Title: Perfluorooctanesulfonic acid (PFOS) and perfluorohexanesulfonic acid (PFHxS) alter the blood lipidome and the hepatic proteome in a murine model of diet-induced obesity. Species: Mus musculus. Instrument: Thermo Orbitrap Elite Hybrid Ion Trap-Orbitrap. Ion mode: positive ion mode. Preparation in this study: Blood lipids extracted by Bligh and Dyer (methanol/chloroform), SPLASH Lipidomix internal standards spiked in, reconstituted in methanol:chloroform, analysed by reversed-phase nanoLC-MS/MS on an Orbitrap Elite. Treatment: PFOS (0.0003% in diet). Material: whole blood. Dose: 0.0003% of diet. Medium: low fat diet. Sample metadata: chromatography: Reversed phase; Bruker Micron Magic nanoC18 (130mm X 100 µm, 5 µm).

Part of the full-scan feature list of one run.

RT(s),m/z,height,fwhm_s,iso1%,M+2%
2338,425.288,3.9e3,40,-,-
2338,441.104,1.9e3,253,-,-
2338,455.065,1.7e3,110,-,-
2338,354.337,1.3e3,52,-,-
2338,1151.280,1.2e3,22,-,-
2338,492.034,1.2e3,119,-,-
2338,365.106,9.2e2,28,-,-
2340,402.964,2.4e4,257,-,-
2340,489.088,2.1e4,17,22,6
2340,397.042,8.1e3,13,-,-
2340,398.081,2.4e3,76,-,-
2340,609.988,9.7e2,53,-,-
2343,429.298,2.7e3,187,-,-
2343,399.075,1.6e3,133,-,-
2343,405.961,1.1e3,120,-,-
2348,380.135,2.2e4,12,13,-
2348,494.323,3.9e3,74,38,-
2348,476.313,2.1e3,49,-,-
2348,423.311,1.3e3,35,-,-
2348,355.531,1.2e3,29,-,-
2350,421.233,1.3e4,13,-,-
2350,399.251,1.2e4,13,-,-
2350,599.114,6.8e3,13,-,-
2350,539.369,1.5e3,18,-,-
2350,469.136,1.1e3,24,-,-
2352,365.135,8.1e3,17,24,-
2352,360.323,3.3e3,115,-,-
2352,809.586,8.8e2,41,-,-
2356,669.416,2.9e3,11,-,-
2356,664.461,1.8e3,17,-,-
2356,790.557,9.3e2,21,-,-
2359,478.208,9.9e3,16,26,-
2359,581.365,7.6e3,13,32,-
2359,625.390,5.4e3,13,-,-
2359,445.313,3.9e3,16,-,-
2359,620.435,2.9e3,13,-,-
2359,576.410,2.6e3,21,-,-
2359,559.383,1.9e3,13,-,-
2359,500.190,1.5e3,93,-,-
2359,420.030,9.0e2,24,-,-
2359,471.346,8.4e2,23,-,-
2361,460.197,8.2e3,24,25,-
2361,401.288,5.7e3,13,-,-
2361,383.128,1.8e3,17,-,-
2361,532.385,1.3e3,14,-,-
2361,530.138,1.1e3,85,-,-
2361,355.468,1.1e3,22,-,-
2364,537.339,8.1e3,17,26,-
2364,357.260,2.8e3,13,-,-
2364,515.357,1.8e3,9,-,-
2366,493.313,8.1e3,10,-,-
2366,449.287,5.3e3,13,-,-
2366,405.262,3.9e3,13,-,-
2366,355.337,1.3e3,37,-,-
2366,354.772,9.1e2,15,-,-
2369,361.234,2.7e3,17,-,-
2369,396.068,2.3e3,21,-,-
2369,931.223,1.1e3,26,-,-
2369,355.433,1.1e3,29,-,-
2369,366.109,1.0e3,24,-,-
2369,727.141,1.0e3,14,-,-
2374,484.140,2.6e3,23,-,-
2374,364.261,2.1e3,230,-,-
2374,355.334,1.6e3,78,-,-
2374,521.342,1.2e3,35,-,-
2374,453.298,9.2e2,24,-,-
2374,355.415,8.5e2,26,-,-
2376,383.204,1.1e4,12,-,-
2376,383.331,5.3e3,16,-,-
2376,365.320,3.5e3,16,-,-
2376,400.005,1.1e3,63,-,-
2378,439.125,2.0e3,74,-,-
2378,532.117,1.5e3,202,-,-
2378,436.197,1.5e3,51,-,-
2378,515.086,1.0e3,18,-,-
2382,364.082,6.9e3,14,-,-
2382,520.338,4.7e3,50,-,-
2382,398.079,2.1e3,43,-,-
2382,377.266,2.0e3,35,-,-
2382,405.185,1.3e3,21,-,-
2382,354.609,1.0e3,34,-,-
2384,502.328,2.0e3,50,-,-
2384,639.105,1.3e3,81,-,-
2388,495.344,1.3e3,103,-,-
2388,457.044,1.2e3,18,-,-
2388,395.294,1.0e3,70,-,-
2388,488.363,9.8e2,45,-,-
2389,426.359,3.9e3,89,23,-
2389,400.342,3.3e3,82,-,-
2389,354.806,1.5e3,134,-,-
2392,411.288,1.6e3,81,-,-
2392,467.132,1.3e3,23,-,-
2394,402.358,1.5e3,82,-,-
2394,763.602,1.4e3,55,-,-
2397,447.100,3.0e4,29,31,17
2397,562.110,2.8e4,54,-,-
2397,521.117,2.4e4,20,34,23
2397,563.106,1.6e4,116,28,-
2397,765.154,1.0e4,131,-,-
2397,537.149,9.1e3,12,-,-
2397,432.068,6.1e3,45,-,-
2397,480.156,6.0e3,12,-,-
2397,531.117,4.3e3,222,-,-
2397,494.184,4.2e3,34,26,-
2397,417.017,3.5e3,248,-,-
2397,507.065,3.5e3,17,-,-
2397,472.079,3.2e3,53,-,-
2397,769.493,3.1e3,9,-,-
2397,725.467,2.9e3,21,-,-
2397,631.352,2.2e3,17,-,-
2397,621.075,2.2e3,94,-,-
2397,511.339,2.2e3,27,-,-
2397,587.326,2.2e3,13,-,-
2397,354.337,2.2e3,84,-,-
2397,369.122,2.0e3,43,-,-
2397,455.351,1.8e3,51,-,-
2397,567.049,1.8e3,58,-,-
2397,570.456,1.7e3,31,-,-
2397,854.245,1.7e3,18,-,-
2397,581.084,1.6e3,46,-,-
2397,544.339,1.5e3,31,-,-
2397,501.107,1.5e3,53,-,-
2397,444.338,1.5e3,61,-,-
2397,472.097,1.5e3,72,-,-
2397,713.106,1.4e3,94,-,-
2397,552.358,1.4e3,14,-,-
2397,485.360,1.4e3,58,-,-
2397,623.092,1.3e3,54,-,-
2397,502.141,1.3e3,31,-,-
2397,835.602,1.3e3,77,-,-
2397,425.110,1.3e3,47,-,-
2397,453.336,1.2e3,113,-,-
2397,784.184,1.2e3,56,-,-
2397,638.125,1.2e3,23,-,-
2397,404.135,1.2e3,20,-,-
2397,620.097,1.2e3,21,-,-
2397,909.236,1.2e3,39,-,-
2397,605.422,1.2e3,56,-,-
2397,948.219,1.1e3,35,-,-
2397,493.013,1.1e3,39,-,-
2401,397.078,1.0e4,48,-,-
2401,394.162,8.2e3,10,-,-
2401,381.315,4.9e3,23,33,-
2401,637.107,4.5e3,89,62,-
2401,547.093,2.6e3,124,-,-
2401,747.449,1.6e3,15,-,-
2401,419.038,1.4e3,25,-,-
2401,354.346,1.3e3,84,-,-
2401,815.634,1.2e3,45,-,-
2401,411.326,1.1e3,65,-,-
2401,435.325,1.1e3,52,-,-
2401,354.771,1.0e3,33,-,-
2401,354.705,9.1e2,55,-,-
2404,369.989,2.3e3,163,-,-
2404,415.357,1.5e3,301,-,-
2404,727.159,1.1e3,28,-,-
2409,386.305,2.1e3,18,-,-
2410,552.225,1.5e3,20,-,-
2410,370.355,9.2e2,41,-,-
2410,457.045,8.2e2,13,-,-
2413,373.103,1.0e4,226,-,-
2413,355.441,1.0e3,46,-,-
2417,619.401,1.5e3,14,-,-
2417,370.085,1.0e3,51,-,-
2420,408.130,5.3e3,14,21,-
2420,355.490,1.4e3,27,-,-
2420,404.316,8.2e2,24,-,-
2423,374.102,2.9e3,15,-,-
2423,560.378,1.5e3,17,-,-
2423,565.332,1.3e3,18,-,-
2423,434.087,1.2e3,24,-,-
2423,749.503,1.0e3,11,-,-
2424,365.113,1.0e4,44,18,-
2424,604.403,1.9e3,14,-,-
2424,678.477,1.7e3,26,-,-
2424,727.458,1.7e3,14,-,-
2424,661.450,1.3e3,21,-,-
2424,443.298,1.3e3,14,-,-
2424,722.503,1.2e3,11,-,-
2429,415.321,5.3e3,17,28,-
2429,471.097,4.0e3,47,-,-
2429,639.406,3.5e3,24,40,-
2429,634.450,2.3e3,19,-,-
2429,683.432,2.2e3,17,-,-
2429,433.256,2.0e3,24,-,-
2429,399.272,1.4e3,10,-,-
2429,419.037,1.2e3,25,-,-
2429,477.282,9.6e2,17,-,-
2429,513.107,7.8e2,29,-,-
2431,409.115,8.6e3,35,23,17
2431,595.380,4.9e3,28,39,-
2431,590.424,2.9e3,13,-,-
2431,402.301,2.5e3,34,-,-
2431,617.424,1.6e3,39,-,-
2431,473.094,9.7e2,26,-,-
2431,361.059,8.6e2,21,-,-
2434,551.354,6.1e3,31,32,-
2434,546.398,2.6e3,17,-,-
2434,529.372,2.4e3,18,-,-
2434,502.373,1.3e3,12,-,-
